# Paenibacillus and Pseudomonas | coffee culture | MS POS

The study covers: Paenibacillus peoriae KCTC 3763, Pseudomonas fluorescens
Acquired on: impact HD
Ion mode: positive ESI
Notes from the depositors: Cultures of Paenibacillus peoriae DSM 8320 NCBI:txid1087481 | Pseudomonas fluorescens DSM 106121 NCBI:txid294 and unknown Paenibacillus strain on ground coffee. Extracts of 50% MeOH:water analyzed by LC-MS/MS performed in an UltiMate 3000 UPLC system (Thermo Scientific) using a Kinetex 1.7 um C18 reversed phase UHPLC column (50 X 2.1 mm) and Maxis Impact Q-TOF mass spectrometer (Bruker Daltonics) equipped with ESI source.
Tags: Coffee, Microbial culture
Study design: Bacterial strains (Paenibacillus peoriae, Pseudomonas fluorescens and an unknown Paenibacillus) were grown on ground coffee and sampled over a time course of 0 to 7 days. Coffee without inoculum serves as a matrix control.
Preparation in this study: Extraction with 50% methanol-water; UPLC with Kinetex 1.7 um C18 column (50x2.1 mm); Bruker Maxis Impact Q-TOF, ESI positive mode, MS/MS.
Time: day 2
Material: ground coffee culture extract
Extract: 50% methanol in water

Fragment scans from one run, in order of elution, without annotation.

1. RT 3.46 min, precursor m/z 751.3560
86.0473 (4) 110.0292 (2) 120.0407 (3) 154.0877 (2) 163.0058 (4) 166.0527 (2) 166.0905 (3) 184.0762 (3) 211.1190 (3) 239.1129 (2) 244.0742 (2) 316.1720 (2) 344.1400 (2) 395.2158 (3) 622.3185 (5) 748.2990 (9) 748.3588 (6) 748.4254 (8) 749.2894 (7) 749.3434 (7) 749.3933 (8) 751.3610 (100)

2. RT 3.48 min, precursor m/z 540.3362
86.0481 (100) 87.0515 (6) 132.0630 (4) 155.0473 (8) 170.1218 (2) 183.0461 (7) 195.0594 (2) 199.1521 (13) 200.1563 (2) 227.1510 (7) 245.1630 (26) 246.1659 (4) 268.1455 (13) 269.1480 (2) 296.1435 (24) 297.1459 (4) 381.2386 (10) 382.2399 (3) 409.2354 (9) 410.2380 (2) 538.2061 (2) 538.2381 (2)

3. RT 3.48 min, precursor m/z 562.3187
86.0479 (2) 120.0410 (1) 195.0590 (2) 207.0838 (3) 227.0884 (2) 244.1100 (1) 245.0941 (4) 290.1278 (2) 317.1405 (2) 318.1288 (4) 336.1383 (16) 337.1402 (4) 403.2223 (7) 404.2227 (2) 431.2181 (3) 448.2453 (2) 449.2297 (57) 450.2329 (15) 451.2302 (2) 559.2258 (2) 560.2244 (3) 562.3193 (100)

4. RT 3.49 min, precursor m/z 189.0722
80.9842 (12) 94.0178 (12) 118.0239 (19) 121.0354 (56) 132.0412 (14) 133.0132 (11) 134.0219 (17) 144.0417 (10) 145.0412 (50) 146.0232 (17) 146.0471 (34) 147.0320 (25) 148.0390 (14) 159.0587 (41) 160.0406 (10) 160.0663 (24) 161.0738 (20) 162.0590 (11) 171.0498 (11) 172.0457 (12) 173.0428 (10) 189.0720 (100)

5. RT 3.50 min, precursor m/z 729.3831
86.0475 (18) 110.0264 (8) 120.0400 (47) 136.0395 (8) 147.0099 (7) 163.0052 (11) 173.0615 (6) 211.1180 (7) 227.0768 (10) 233.1405 (23) 245.0905 (100) 246.0934 (14) 247.0887 (7) 261.1353 (7) 314.1891 (7) 330.1206 (7) 372.1779 (16) 726.3068 (17) 726.3659 (16) 726.4151 (13) 727.2935 (19) 727.3738 (20)

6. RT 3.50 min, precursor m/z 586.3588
70.0126 (12) 86.0482 (12) 120.0398 (20) 183.1185 (10) 185.1342 (9) 195.0597 (7) 211.1174 (20) 213.1326 (9) 217.1077 (65) 218.1101 (12) 229.1305 (43) 233.1404 (8) 245.1057 (100) 246.1091 (12) 358.2004 (42) 359.2047 (9) 457.2732 (9) 583.2457 (8) 584.2338 (15) 584.2823 (11) 584.3357 (7) 586.3522 (10)

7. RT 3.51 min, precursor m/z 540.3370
86.0481 (100) 87.0513 (6) 120.0401 (3) 154.0886 (3) 155.0476 (8) 163.0056 (3) 183.0478 (8) 195.0587 (9) 199.1525 (13) 227.1490 (6) 245.1642 (18) 268.1435 (13) 296.1441 (25) 297.1450 (5) 381.2388 (9) 409.2353 (13) 410.2361 (4) 537.2178 (4) 537.2667 (4) 537.3264 (4) 538.2247 (8) 538.3338 (3)

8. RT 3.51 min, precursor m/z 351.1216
119.0084 (18) 120.0395 (6) 136.0369 (4) 137.0224 (4) 147.0083 (100) 148.0110 (10) 160.0432 (4) 188.0398 (4) 212.0465 (3) 216.0720 (4) 239.0899 (3) 248.1163 (10) 268.1060 (3) 280.1141 (9) 294.0969 (4) 307.1272 (5) 325.1371 (4) 334.0967 (4) 335.1200 (4) 336.1350 (4) 349.1437 (12) 351.1239 (7)

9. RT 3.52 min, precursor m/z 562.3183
80.9843 (7) 86.0481 (9) 110.0278 (14) 120.0394 (12) 151.0873 (8) 163.0069 (12) 183.1194 (9) 195.0603 (14) 207.0859 (64) 227.0920 (9) 245.0912 (61) 246.0898 (6) 267.1185 (6) 336.1367 (18) 358.1886 (13) 449.2317 (56) 450.2290 (13) 542.1895 (6) 559.2538 (13) 560.2363 (24) 560.3089 (11) 562.3213 (100)

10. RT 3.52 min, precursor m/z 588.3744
70.0129 (12) 86.0485 (18) 120.0409 (22) 163.0052 (10) 183.1180 (11) 185.1368 (10) 195.0589 (10) 211.1165 (12) 217.1090 (68) 218.1109 (12) 226.0932 (11) 229.1299 (27) 231.1454 (8) 245.1060 (100) 246.1094 (17) 253.1331 (9) 358.2012 (34) 359.2050 (12) 457.2707 (11) 585.2687 (25) 586.2690 (30) 588.3698 (12)

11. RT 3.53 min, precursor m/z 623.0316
110.0280 (4) 120.0403 (7) 163.0058 (6) 281.1328 (5) 331.9409 (7) 351.9454 (5) 393.9597 (14) 413.9682 (10) 415.9630 (10) 455.9816 (14) 457.9800 (5) 475.9879 (17) 477.9851 (30) 540.0038 (81) 541.0060 (9) 558.0146 (29) 620.2401 (8) 620.2721 (9) 620.3353 (8) 621.2463 (10) 621.3463 (6) 623.0333 (100)

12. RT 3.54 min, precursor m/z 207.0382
79.0058 (16) 80.9849 (25) 91.0069 (28) 105.0248 (36) 107.0054 (19) 109.0212 (22) 117.0153 (14) 119.0080 (96) 133.0261 (83) 135.0064 (52) 136.0072 (14) 147.0549 (16) 150.0542 (19) 161.0267 (99) 162.0300 (15) 163.0507 (21) 164.0149 (25) 164.0731 (15) 165.0218 (29) 178.0535 (16) 178.0789 (33) 207.0379 (100)

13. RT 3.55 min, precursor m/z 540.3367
80.9856 (5) 86.0483 (100) 87.0529 (7) 110.0285 (7) 120.0388 (10) 132.0654 (6) 154.0883 (6) 155.0481 (7) 183.0466 (7) 195.0610 (18) 199.1536 (20) 227.1526 (5) 245.1638 (28) 268.1431 (16) 296.1439 (33) 381.2404 (13) 409.2364 (13) 537.1850 (9) 537.2489 (7) 537.3112 (7) 538.2370 (20) 538.2775 (9)

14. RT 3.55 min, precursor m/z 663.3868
70.0122 (5) 86.0485 (6) 110.0286 (5) 114.0859 (8) 120.0400 (7) 142.0487 (4) 166.0896 (11) 183.1194 (6) 194.0898 (16) 211.1173 (4) 227.0888 (4) 228.1475 (9) 313.1757 (9) 408.2189 (8) 568.3467 (6) 660.2397 (7) 660.2794 (7) 660.3971 (4) 661.2541 (6) 661.2894 (10) 661.3622 (7) 663.3889 (100)

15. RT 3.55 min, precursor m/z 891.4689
86.0479 (14) 120.0404 (23) 136.0384 (8) 199.0808 (16) 227.0782 (53) 228.0828 (7) 311.1097 (7) 344.1848 (6) 362.1605 (7) 372.1808 (18) 390.1557 (15) 407.1831 (45) 408.1695 (100) 409.1722 (21) 457.2729 (10) 485.2712 (14) 711.3725 (6) 888.4062 (12) 888.5294 (9) 889.3942 (12) 889.5481 (36) 891.4799 (13)

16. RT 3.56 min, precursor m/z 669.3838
86.0480 (100) 136.0390 (54) 137.0223 (30) 163.0071 (37) 176.0389 (28) 195.0588 (30) 245.1631 (30) 284.1070 (27) 312.1035 (73) 313.1035 (26) 343.1477 (29) 397.1966 (78) 398.2078 (25) 425.1955 (98) 426.1915 (24) 538.2873 (34) 666.2445 (42) 666.3026 (45) 666.3854 (50) 667.2690 (66) 667.3154 (41) 667.3578 (39)

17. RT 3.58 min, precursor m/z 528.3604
86.0487 (4) 120.0401 (3) 152.0707 (3) 153.1028 (3) 154.0879 (88) 155.0914 (9) 157.0986 (4) 170.0847 (6) 171.1173 (100) 172.1188 (12) 195.0584 (10) 305.2046 (7) 306.1939 (4) 323.2165 (19) 324.2136 (6) 341.2303 (22) 342.2361 (5) 445.1452 (10) 463.1574 (3) 525.1937 (3) 525.2446 (4) 526.1853 (5)

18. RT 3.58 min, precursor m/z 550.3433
86.0485 (6) 110.0267 (3) 114.0861 (3) 120.0393 (5) 136.0405 (3) 150.0561 (6) 163.0051 (5) 193.1024 (3) 195.0582 (5) 207.0833 (5) 211.1175 (3) 226.0961 (4) 363.2124 (59) 364.2166 (11) 487.2248 (3) 488.2270 (3) 547.2188 (6) 547.2422 (6) 547.3457 (4) 548.2208 (8) 548.3377 (4) 550.3441 (100)

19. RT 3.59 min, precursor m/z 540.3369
86.0480 (100) 87.0508 (5) 132.0629 (4) 140.1056 (8) 151.0880 (5) 155.0485 (9) 183.0466 (7) 195.0590 (9) 199.1524 (18) 207.0858 (20) 226.0932 (9) 227.1509 (8) 245.1629 (38) 246.1660 (6) 268.1438 (16) 296.1425 (25) 297.1468 (5) 381.2379 (15) 382.2399 (5) 409.2347 (9) 537.2285 (5) 538.2190 (7)

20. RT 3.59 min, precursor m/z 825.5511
86.0477 (38) 120.0386 (34) 163.0038 (27) 183.1204 (42) 184.0723 (22) 211.1162 (83) 272.1397 (28) 310.1967 (71) 393.2384 (48) 411.2505 (48) 492.3127 (58) 510.3267 (34) 563.3516 (24) 581.3646 (78) 582.3716 (35) 694.4485 (45) 822.3027 (38) 822.4030 (49) 822.4610 (42) 823.3589 (53) 823.4357 (57) 825.5522 (100)

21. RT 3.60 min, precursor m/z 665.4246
86.0481 (89) 87.0508 (5) 116.0291 (19) 185.1342 (11) 199.1533 (12) 213.1349 (10) 215.1137 (23) 225.0978 (5) 227.1498 (6) 310.1962 (28) 311.2003 (5) 338.1930 (100) 339.1964 (19) 423.2886 (57) 424.2914 (12) 451.2846 (95) 452.2877 (28) 453.2880 (4) 550.3572 (18) 551.3602 (8) 663.2557 (4) 663.3864 (10)

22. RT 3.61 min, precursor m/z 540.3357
86.0481 (100) 87.0510 (12) 120.0400 (7) 132.0636 (5) 155.0483 (9) 183.0471 (6) 195.0599 (16) 199.1519 (13) 207.0866 (15) 226.0930 (8) 227.1127 (10) 227.1520 (7) 245.1631 (42) 246.1661 (5) 268.1442 (14) 296.1411 (26) 297.1468 (5) 381.2378 (11) 409.2371 (10) 537.2255 (6) 537.3106 (7) 538.2332 (12)

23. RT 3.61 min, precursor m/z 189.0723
104.0049 (13) 107.0162 (70) 108.0244 (25) 118.0251 (18) 119.0206 (18) 121.0347 (17) 130.0272 (14) 131.0222 (26) 132.0304 (23) 145.0394 (100) 146.0228 (24) 146.0475 (83) 147.0301 (42) 147.0545 (29) 159.0317 (15) 159.0580 (20) 160.0424 (15) 161.0743 (15) 162.0577 (20) 172.0434 (13) 174.0546 (14) 189.0720 (79)

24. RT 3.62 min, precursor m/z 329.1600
95.0032 (15) 123.0031 (27) 131.0471 (16) 135.0435 (14) 137.0224 (41) 148.0409 (13) 159.0479 (13) 160.0446 (14) 161.0254 (27) 161.0618 (17) 197.0697 (13) 209.0661 (14) 213.0633 (18) 215.0813 (13) 223.0873 (13) 237.1015 (13) 251.0878 (16) 293.1356 (21) 310.1274 (14) 327.1196 (19) 327.1567 (15) 329.1601 (100)

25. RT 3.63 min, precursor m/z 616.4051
86.0484 (16) 98.0513 (100) 136.0383 (16) 150.0567 (18) 195.0582 (17) 215.1288 (58) 227.1293 (16) 245.1431 (88) 271.1236 (39) 273.1407 (80) 274.1434 (16) 386.2349 (81) 387.2366 (14) 485.3074 (31) 486.3102 (15) 540.0021 (23) 613.2164 (15) 613.2636 (19) 614.2298 (26) 614.2563 (27) 614.3010 (20) 616.4080 (67)

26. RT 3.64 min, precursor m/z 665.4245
86.0483 (100) 95.9988 (12) 116.0289 (20) 166.0895 (20) 185.1360 (18) 194.0883 (23) 199.1542 (10) 213.1326 (17) 215.1123 (27) 229.1310 (27) 310.1968 (36) 313.1750 (11) 338.1935 (100) 339.1964 (23) 423.2878 (51) 424.2893 (12) 451.2851 (94) 452.2888 (31) 550.3602 (18) 569.3338 (16) 663.2892 (12) 663.3873 (30)

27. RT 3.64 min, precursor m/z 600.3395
84.0323 (3) 86.0482 (18) 110.0283 (3) 116.0293 (21) 120.0399 (100) 121.0435 (8) 151.0400 (3) 195.0591 (5) 197.1004 (6) 225.0988 (8) 229.1294 (8) 230.1335 (3) 233.1419 (8) 257.1079 (3) 261.1420 (3) 344.1825 (9) 372.1790 (31) 373.1837 (7) 457.2733 (4) 485.2701 (5) 597.2563 (6) 598.2341 (8)

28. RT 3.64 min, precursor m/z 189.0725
79.9990 (5) 95.0032 (7) 107.0162 (15) 108.0266 (5) 118.0235 (12) 119.0313 (5) 121.0356 (13) 125.0322 (5) 130.0253 (7) 131.0227 (16) 132.0293 (27) 133.0134 (6) 133.0368 (8) 145.0396 (100) 146.0247 (8) 146.0474 (75) 147.0307 (15) 147.0550 (29) 159.0553 (6) 161.0741 (12) 162.0574 (6) 189.0729 (57)

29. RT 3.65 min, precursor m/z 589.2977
86.0487 (2) 110.0280 (2) 120.0389 (3) 123.9974 (1) 136.0387 (2) 163.0054 (2) 180.0701 (1) 183.1164 (2) 195.0589 (3) 217.1080 (5) 226.0938 (2) 231.1481 (1) 245.1050 (11) 246.1058 (1) 287.0891 (4) 329.1597 (2) 358.2007 (4) 586.2612 (4) 587.2398 (4) 587.2904 (3) 587.3456 (2) 589.2982 (100)

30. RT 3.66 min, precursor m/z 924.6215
197.1007 (12) 211.1178 (12) 310.1957 (52) 381.2731 (11) 393.2418 (18) 409.2721 (32) 411.2525 (13) 484.3093 (10) 492.3132 (30) 510.3253 (38) 511.3272 (12) 581.3688 (19) 591.3858 (31) 592.3857 (9) 609.3970 (31) 610.3987 (11) 680.4362 (63) 681.4398 (23) 694.4515 (11) 793.5251 (39) 794.5281 (16) 924.6226 (100)

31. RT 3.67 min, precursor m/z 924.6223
197.1012 (21) 211.1169 (16) 272.1410 (11) 310.1949 (58) 381.2759 (17) 393.2410 (21) 409.2706 (36) 411.2508 (17) 492.3145 (32) 510.3236 (47) 511.3276 (14) 581.3671 (21) 591.3851 (27) 609.3969 (37) 610.3983 (12) 680.4379 (66) 681.4425 (23) 694.4542 (12) 793.5248 (37) 794.5274 (18) 922.5071 (11) 924.6227 (100)

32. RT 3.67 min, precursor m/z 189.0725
95.0027 (13) 107.0171 (14) 108.0251 (11) 118.0249 (17) 121.0335 (9) 131.0217 (23) 132.0325 (18) 144.0459 (17) 145.0397 (100) 146.0235 (25) 146.0478 (85) 147.0322 (24) 147.0542 (55) 148.0529 (11) 159.0583 (8) 161.0731 (13) 162.0585 (15) 171.0588 (8) 172.0457 (13) 172.0786 (8) 174.0489 (19) 189.0732 (73)

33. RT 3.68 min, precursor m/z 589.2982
80.9839 (3) 86.0479 (5) 110.0287 (3) 120.0397 (5) 168.0696 (4) 177.0233 (4) 184.0657 (3) 195.0590 (4) 195.1557 (3) 196.0672 (3) 217.1077 (6) 229.1304 (3) 233.1028 (3) 245.1052 (10) 287.0919 (8) 314.1993 (3) 358.1992 (3) 586.2588 (7) 586.3185 (5) 587.2296 (5) 587.2740 (7) 589.2985 (100)

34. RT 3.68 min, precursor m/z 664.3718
86.0478 (27) 120.0395 (6) 163.0063 (8) 166.0889 (15) 194.0884 (8) 195.0597 (7) 229.1317 (16) 310.1985 (8) 313.1748 (7) 338.1951 (21) 408.2170 (7) 423.2899 (16) 451.2841 (22) 551.2868 (8) 661.2754 (6) 661.3281 (7) 661.3923 (7) 662.2328 (9) 662.2899 (11) 662.3329 (12) 662.4052 (7) 664.3727 (100)

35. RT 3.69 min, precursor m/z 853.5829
98.0515 (32) 211.1548 (26) 237.1358 (60) 239.1523 (26) 338.2304 (49) 421.2761 (17) 439.2858 (56) 440.2936 (19) 520.3469 (34) 538.3599 (40) 539.3678 (22) 589.3003 (34) 609.3954 (100) 610.4044 (29) 722.4867 (42) 850.3371 (24) 850.4106 (28) 850.4819 (53) 851.3597 (43) 851.4175 (31) 851.4454 (30) 853.5832 (57)

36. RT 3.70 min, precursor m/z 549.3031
84.9802 (21) 85.0164 (21) 86.0477 (6) 103.0318 (14) 108.9860 (8) 120.0403 (8) 126.9990 (31) 145.0129 (16) 183.0862 (8) 184.0428 (7) 195.0587 (12) 211.1207 (13) 229.0838 (28) 239.1566 (17) 247.0955 (100) 248.0980 (15) 257.1321 (6) 267.1515 (7) 285.1664 (41) 286.1700 (10) 547.2292 (7) 547.2809 (6)

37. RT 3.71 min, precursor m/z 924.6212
86.0479 (17) 211.1158 (18) 310.1956 (60) 326.2301 (21) 377.1702 (17) 393.2401 (20) 409.2723 (30) 439.3220 (28) 492.3098 (26) 510.3258 (43) 581.3658 (21) 589.2940 (22) 591.3842 (18) 609.4009 (27) 680.4387 (54) 681.4409 (21) 793.5239 (25) 921.4379 (17) 921.5125 (18) 922.4324 (23) 922.5106 (27) 924.6224 (100)

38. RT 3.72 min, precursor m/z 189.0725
104.0069 (14) 105.0265 (13) 107.0156 (18) 115.0126 (18) 118.0244 (16) 122.0190 (24) 130.0263 (22) 131.0198 (27) 132.0376 (32) 133.0134 (21) 133.0365 (16) 145.0392 (97) 146.0459 (67) 147.0329 (17) 147.0553 (30) 156.0314 (12) 159.0556 (15) 160.0413 (18) 160.0681 (23) 161.0748 (17) 174.0497 (14) 189.0733 (100)

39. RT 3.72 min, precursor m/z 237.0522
98.9286 (12) 105.0252 (11) 112.9812 (37) 120.0418 (11) 126.9997 (32) 131.0472 (11) 134.0220 (11) 135.0657 (10) 136.0739 (61) 137.0305 (12) 148.0383 (13) 148.0769 (78) 150.0468 (24) 154.9991 (100) 160.0431 (14) 176.0751 (35) 192.0697 (12) 192.1077 (11) 193.0707 (16) 194.0889 (49) 206.0772 (19) 235.0752 (18)

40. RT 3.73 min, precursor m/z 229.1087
79.0047 (7) 95.0034 (5) 97.0294 (8) 103.0087 (11) 105.0258 (100) 106.0287 (7) 110.0039 (10) 125.0309 (86) 144.0432 (4) 160.0422 (4) 161.0370 (15) 170.0265 (5) 172.0432 (8) 173.0517 (5) 182.0676 (6) 184.0474 (5) 185.0455 (5) 200.0372 (5) 210.0691 (6) 213.0769 (7) 227.0594 (5) 229.1089 (32)

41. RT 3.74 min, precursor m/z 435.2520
95.9981 (4) 116.0282 (7) 137.0219 (4) 151.0879 (32) 152.0919 (6) 179.0875 (11) 195.0588 (7) 204.0739 (4) 207.0860 (100) 208.0886 (11) 216.0783 (3) 222.0836 (16) 229.1320 (5) 277.1715 (3) 289.1693 (7) 292.1851 (7) 335.1796 (59) 336.1821 (11) 432.3021 (3) 433.1707 (5) 433.2074 (6) 435.2582 (10)

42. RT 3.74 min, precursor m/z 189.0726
80.9844 (17) 91.0067 (34) 95.0037 (19) 107.0150 (17) 115.0130 (40) 118.0252 (20) 122.0198 (22) 130.0262 (21) 131.0218 (15) 132.0290 (25) 133.0119 (15) 144.0448 (19) 145.0391 (100) 146.0474 (76) 147.0322 (25) 147.0564 (23) 159.0564 (21) 160.0447 (15) 161.0471 (16) 161.0746 (28) 174.0539 (21) 189.0728 (97)

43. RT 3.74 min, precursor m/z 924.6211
197.1011 (11) 211.1178 (14) 310.1954 (38) 326.2287 (19) 377.1718 (19) 393.2407 (13) 409.2714 (21) 411.2549 (12) 439.3212 (21) 492.3101 (20) 510.3261 (35) 581.3628 (20) 591.3857 (15) 609.3953 (33) 610.4011 (14) 680.4368 (51) 681.4390 (17) 793.5227 (28) 794.5285 (14) 921.5036 (11) 922.5125 (11) 924.6224 (100)

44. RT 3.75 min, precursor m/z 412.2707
70.0132 (23) 80.9831 (6) 86.0483 (6) 120.0397 (9) 137.0221 (7) 144.0481 (6) 154.0880 (100) 155.0904 (16) 182.0877 (67) 183.0901 (8) 183.1201 (7) 188.0392 (6) 195.0585 (11) 221.0777 (6) 233.0764 (5) 240.0822 (5) 256.0727 (5) 365.1733 (5) 396.2051 (5) 409.1714 (5) 410.1520 (17) 410.2567 (6)

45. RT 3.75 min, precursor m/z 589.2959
86.0479 (11) 120.0389 (11) 163.0049 (6) 168.0697 (35) 195.0570 (16) 196.0677 (18) 217.1053 (8) 223.1198 (8) 226.0944 (19) 227.0947 (7) 244.0739 (7) 245.1066 (11) 265.1355 (7) 287.0907 (6) 293.1324 (9) 358.1978 (8) 586.2485 (8) 586.2964 (7) 586.3245 (8) 587.2217 (19) 587.2819 (19) 589.2983 (100)

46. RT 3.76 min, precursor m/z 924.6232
197.1001 (19) 211.1163 (13) 310.1962 (43) 326.2286 (25) 377.1724 (24) 393.2383 (19) 409.2715 (27) 411.2552 (13) 439.3215 (23) 492.3132 (26) 510.3258 (33) 552.4114 (12) 581.3664 (16) 591.3844 (21) 609.3955 (30) 680.4351 (41) 681.4395 (20) 793.5195 (25) 794.5267 (14) 921.4694 (15) 922.4793 (11) 924.6230 (100)

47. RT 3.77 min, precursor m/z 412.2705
70.0125 (26) 80.9831 (15) 84.0317 (10) 86.0476 (10) 120.0388 (11) 137.0224 (12) 154.0878 (100) 155.0905 (15) 178.0543 (9) 182.0867 (74) 183.0905 (17) 195.0556 (25) 271.0833 (9) 280.1076 (12) 326.1267 (11) 334.1257 (12) 368.1694 (10) 394.1547 (14) 396.1702 (10) 410.1425 (14) 410.1867 (19) 412.2743 (14)

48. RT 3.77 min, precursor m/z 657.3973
70.0118 (21) 86.0481 (15) 120.0406 (8) 158.0827 (7) 183.1188 (43) 184.1215 (9) 186.0829 (10) 195.0589 (8) 211.1194 (25) 217.1069 (26) 228.1461 (100) 245.1051 (22) 281.1303 (10) 283.1465 (51) 284.1503 (14) 430.2284 (12) 472.2842 (7) 654.2305 (7) 654.2859 (9) 655.2357 (7) 655.2769 (12) 655.3318 (9)

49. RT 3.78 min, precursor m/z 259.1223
98.9308 (35) 122.0425 (17) 135.0531 (28) 148.0423 (12) 148.0640 (17) 149.0715 (45) 150.0579 (14) 163.0896 (52) 164.0928 (12) 172.0437 (13) 174.0603 (14) 188.0428 (12) 201.0729 (30) 202.0569 (13) 216.0715 (12) 229.0735 (62) 230.0767 (14) 243.0897 (63) 244.0974 (72) 257.0630 (15) 257.1070 (18) 259.1234 (100)

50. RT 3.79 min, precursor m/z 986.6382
86.0481 (3) 136.0371 (2) 152.0719 (2) 163.0056 (2) 180.0717 (1) 228.1460 (1) 229.1313 (2) 293.1680 (4) 320.1418 (2) 392.2445 (2) 442.2884 (3) 493.2973 (2) 501.2657 (1) 555.3735 (4) 572.3049 (1) 663.4114 (2) 668.4594 (3) 983.4467 (3) 983.4991 (3) 984.4543 (2) 984.5250 (3) 986.6395 (100)

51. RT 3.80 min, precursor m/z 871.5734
86.0484 (7) 155.0457 (6) 185.1348 (5) 199.1529 (7) 213.1335 (31) 227.1509 (14) 320.1450 (54) 321.1478 (10) 326.2292 (87) 327.2326 (14) 340.2465 (18) 390.1547 (8) 411.3244 (18) 433.2357 (19) 439.3203 (100) 440.3232 (23) 453.3376 (14) 524.4152 (16) 552.4107 (54) 553.4144 (21) 869.4777 (5) 871.5727 (14)

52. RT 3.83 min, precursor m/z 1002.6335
180.0706 (1) 293.1673 (2) 392.2451 (1) 475.2864 (1) 487.2852 (1) 493.2953 (1) 574.3617 (1) 588.3377 (1) 592.3669 (1) 663.4133 (1) 687.4136 (1) 758.4502 (1) 871.5401 (1) 872.5350 (1) 889.5499 (1) 984.6220 (1) 999.4728 (1) 999.5832 (1) 1000.4507 (1) 1000.5570 (1) 1000.6171 (1) 1002.6343 (100)

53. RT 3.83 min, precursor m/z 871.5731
86.0480 (8) 185.1348 (6) 213.1336 (35) 227.1515 (18) 281.2031 (7) 320.1439 (60) 321.1475 (10) 326.2287 (98) 327.2315 (17) 340.2448 (19) 411.3245 (17) 433.2374 (12) 434.2379 (7) 439.3205 (100) 440.3221 (32) 453.3369 (14) 524.4147 (13) 552.4098 (57) 553.4141 (20) 868.4268 (6) 869.4363 (6) 871.5722 (11)

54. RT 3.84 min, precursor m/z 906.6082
150.0560 (19) 197.0996 (27) 211.1169 (38) 263.1515 (21) 310.1962 (75) 311.2005 (19) 390.2270 (36) 393.2385 (54) 409.2735 (33) 473.2655 (22) 491.2828 (48) 492.3132 (100) 493.3164 (30) 572.3451 (27) 590.3545 (41) 591.3807 (71) 661.3937 (74) 662.4200 (39) 774.4868 (26) 775.5059 (25) 904.3987 (19) 906.6121 (84)

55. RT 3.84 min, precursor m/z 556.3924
86.0486 (36) 104.0636 (11) 120.0415 (13) 154.0884 (78) 171.1173 (100) 182.1226 (16) 183.1182 (10) 184.0426 (31) 188.0430 (8) 195.0586 (26) 199.1527 (30) 221.1037 (11) 323.2172 (16) 341.2304 (10) 351.2506 (16) 369.2600 (17) 553.2135 (17) 553.2863 (10) 554.1954 (17) 554.2337 (20) 554.2803 (14) 554.3463 (14)

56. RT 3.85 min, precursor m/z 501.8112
70.0126 (9) 86.0484 (100) 120.0390 (21) 132.0636 (28) 152.0723 (16) 157.0986 (19) 180.0699 (24) 186.1002 (7) 195.0588 (25) 211.1178 (8) 244.0795 (9) 245.1618 (29) 246.1668 (10) 293.1667 (11) 383.1681 (10) 390.1630 (7) 392.2458 (7) 459.2859 (10) 485.1927 (7) 487.2879 (10) 499.2130 (33) 500.2057 (37)

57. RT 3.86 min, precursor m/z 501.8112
72.0293 (15) 86.0486 (100) 120.0391 (30) 132.0636 (32) 152.0722 (32) 157.0988 (18) 180.0707 (26) 195.0600 (41) 211.1199 (19) 245.1638 (36) 274.1342 (14) 277.1322 (18) 293.1660 (18) 390.2267 (14) 393.2390 (14) 459.2937 (12) 486.2003 (13) 487.2884 (12) 499.1550 (20) 499.2222 (43) 500.1946 (48) 500.2363 (52)

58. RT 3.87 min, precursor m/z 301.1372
105.0255 (24) 111.0483 (18) 125.0672 (7) 137.0333 (11) 138.0400 (13) 145.0284 (8) 146.0589 (8) 150.0183 (8) 151.0487 (7) 153.0677 (100) 154.0708 (8) 174.0600 (7) 190.0564 (8) 229.1460 (22) 242.0965 (10) 254.0985 (8) 256.1059 (7) 257.1443 (22) 282.0924 (8) 299.1186 (12) 299.1587 (10) 301.1350 (25)

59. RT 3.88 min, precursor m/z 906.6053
86.0473 (11) 150.0572 (11) 292.1852 (30) 310.1971 (22) 390.2285 (10) 393.2392 (26) 409.2766 (11) 491.2845 (9) 492.3101 (37) 572.3444 (13) 590.3483 (10) 591.3827 (18) 592.3907 (10) 661.3935 (15) 662.4204 (16) 774.4835 (10) 775.5071 (14) 903.4140 (9) 903.4501 (11) 904.4614 (11) 904.5194 (11) 906.6117 (100)

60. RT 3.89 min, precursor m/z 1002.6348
180.0716 (2) 310.1962 (1) 390.2272 (3) 489.3025 (6) 572.3478 (3) 590.3533 (5) 591.3535 (2) 671.4157 (5) 689.4297 (3) 690.4293 (1) 758.4503 (1) 760.4646 (7) 761.4656 (3) 762.4692 (1) 873.5525 (3) 874.5511 (2) 984.6287 (2) 999.5256 (1) 1000.5254 (1) 1000.6160 (1) 1000.6583 (2) 1002.6347 (100)
